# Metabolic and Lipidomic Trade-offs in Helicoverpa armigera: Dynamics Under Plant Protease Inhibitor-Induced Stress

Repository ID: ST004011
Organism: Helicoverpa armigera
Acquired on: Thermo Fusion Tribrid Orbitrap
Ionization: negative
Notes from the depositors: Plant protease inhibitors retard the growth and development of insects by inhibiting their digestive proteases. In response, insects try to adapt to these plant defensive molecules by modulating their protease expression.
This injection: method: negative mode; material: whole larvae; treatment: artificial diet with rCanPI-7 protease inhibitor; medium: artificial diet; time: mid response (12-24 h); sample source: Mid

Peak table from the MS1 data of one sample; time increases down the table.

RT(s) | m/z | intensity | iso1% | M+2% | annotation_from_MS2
4 | 472.834 | 2.2e5 | - | - |
4 | 336.859 | 1.7e5 | - | - |
6 | 394.891 | 3.8e5 | 7 | - |
6 | 326.903 | 1.7e5 | - | - |
7 | 462.879 | 1.3e5 | - | - |
28 | 384.936 | 1.7e5 | - | - |
28 | 452.923 | 1.8e5 | 9 | 4 |
29 | 520.911 | 1.5e5 | - | - |
29 | 588.898 | 1.1e5 | - | - |
33 | 370.976 | 3.4e6 | - | - |
33 | 387.115 | 4.0e5 | 17 | - |
33 | 377.086 | 3.9e5 | - | - |
33 | 258.062 | 1.9e5 | - | - |
33 | 274.057 | 1.7e5 | - | - | C10H12NO8-
33 | 277.057 | 1.5e5 | - | - |
33 | 379.084 | 1.2e5 | - | - |
33 | 316.740 | 1.1e5 | - | - |
33 | 330.060 | 1.1e5 | - | - |
35 | 349.071 | 4.0e6 | 16 | 32 |
35 | 441.007 | 3.2e6 | 16 | - |
35 | 347.996 | 9.2e5 | - | - |
35 | 391.102 | 6.9e5 | 15 | 31 |
35 | 279.040 | 6.6e5 | - | - |
35 | 360.714 | 4.2e5 | - | - |
35 | 438.201 | 3.7e5 | 19 | - |
35 | 362.715 | 3.5e5 | - | - |
35 | 323.089 | 3.3e5 | 21 | - |
35 | 376.089 | 3.1e5 | - | - |
35 | 300.922 | 2.7e5 | - | - |
35 | 402.135 | 2.4e5 | - | - |
35 | 281.037 | 2.1e5 | - | - |
35 | 306.969 | 2.1e5 | - | - |
35 | 256.060 | 2.0e5 | - | - |
35 | 341.110 | 1.7e5 | - | - |
35 | 355.126 | 1.6e5 | - | - |
35 | 549.169 | 1.4e5 | 23 | - |
35 | 563.185 | 1.3e5 | 22 | - |
35 | 521.153 | 1.2e5 | - | - |
37 | 427.087 | 6.9e6 | 18 | 3 |
37 | 357.057 | 9.9e5 | - | - |
37 | 302.102 | 4.7e5 | 11 | - | C9H21NO8P-
37 | 243.063 | 3.8e5 | 9 | - |
37 | 287.003 | 3.7e5 | - | - |
37 | 289.069 | 3.5e5 | 11 | 4 |
37 | 254.000 | 3.2e5 | - | - |
37 | 417.105 | 3.2e5 | - | - |
37 | 334.076 | 3.1e5 | - | - |
37 | 442.137 | 2.8e5 | 27 | - |
37 | 431.121 | 2.3e5 | - | - |
37 | 347.061 | 2.1e5 | - | - |
37 | 485.093 | 2.0e5 | - | - |
37 | 337.113 | 1.9e5 | - | - |
37 | 461.132 | 1.9e5 | - | - |
37 | 267.074 | 1.8e5 | - | - |
37 | 293.050 | 1.5e5 | - | - |
37 | 389.132 | 1.4e5 | - | - |
37 | 318.118 | 1.3e5 | - | - |
37 | 294.084 | 1.2e5 | - | - |
37 | 255.997 | 1.1e5 | - | - |
37 | 471.078 | 1.1e5 | - | - |
37 | 491.142 | 1.1e5 | - | - |
39 | 359.100 | 2.0e7 | 16 | 3 |
39 | 432.152 | 9.3e5 | 19 | 3 |
39 | 264.029 | 8.9e5 | 11 | 7 |
39 | 329.089 | 7.5e5 | 14 | - |
39 | 459.164 | 6.4e5 | 23 | 49 |
39 | 443.061 | 3.1e5 | 17 | - |
39 | 313.094 | 2.9e5 | 14 | - |
39 | 287.045 | 2.7e5 | 14 | - |
39 | 229.024 | 2.2e5 | - | - |
39 | 364.092 | 1.8e5 | - | - |
39 | 396.947 | 1.8e5 | - | - |
39 | 312.986 | 1.6e5 | - | - |
39 | 347.991 | 1.6e5 | - | - |
39 | 266.089 | 1.2e5 | - | - |
39 | 399.098 | 1.2e5 | - | - |
39 | 421.138 | 1.1e5 | 21 | - |
39 | 431.952 | 1.1e5 | - | - |
41 | 478.174 | 3.7e5 | 26 | - |
41 | 359.095 | 3.3e5 | 20 | - |
41 | 418.137 | 3.1e5 | 20 | - |
41 | 296.883 | 2.3e5 | - | - |
41 | 444.189 | 2.1e5 | - | - |
41 | 223.119 | 1.4e5 | - | - |
41 | 359.087 | 1.3e5 | 31 | - |
41 | 380.845 | 1.2e5 | - | - |
41 | 527.023 | 1.0e5 | - | - |
42 | 403.126 | 2.0e6 | 19 | 3 | C17H23O11-
42 | 295.141 | 1.7e5 | - | - |
42 | 436.126 | 1.1e5 | - | - |
42 | 333.095 | 1.1e5 | - | - |
42 | 375.132 | 1.0e5 | 18 | - |
42 | 263.042 | 1.0e5 | - | - |
44 | 265.166 | 8.0e5 | 13 | - | C12H25O6-
44 | 393.178 | 2.6e5 | 20 | - |
44 | 311.172 | 2.5e5 | 17 | - | C13H27O8-
44 | 449.131 | 1.7e5 | 21 | - | C18H25O13-
44 | 335.078 | 1.3e5 | - | - | C16H15O8-
44 | 361.150 | 1.1e5 | 15 | - |
44 | 355.199 | 1.1e5 | - | - |
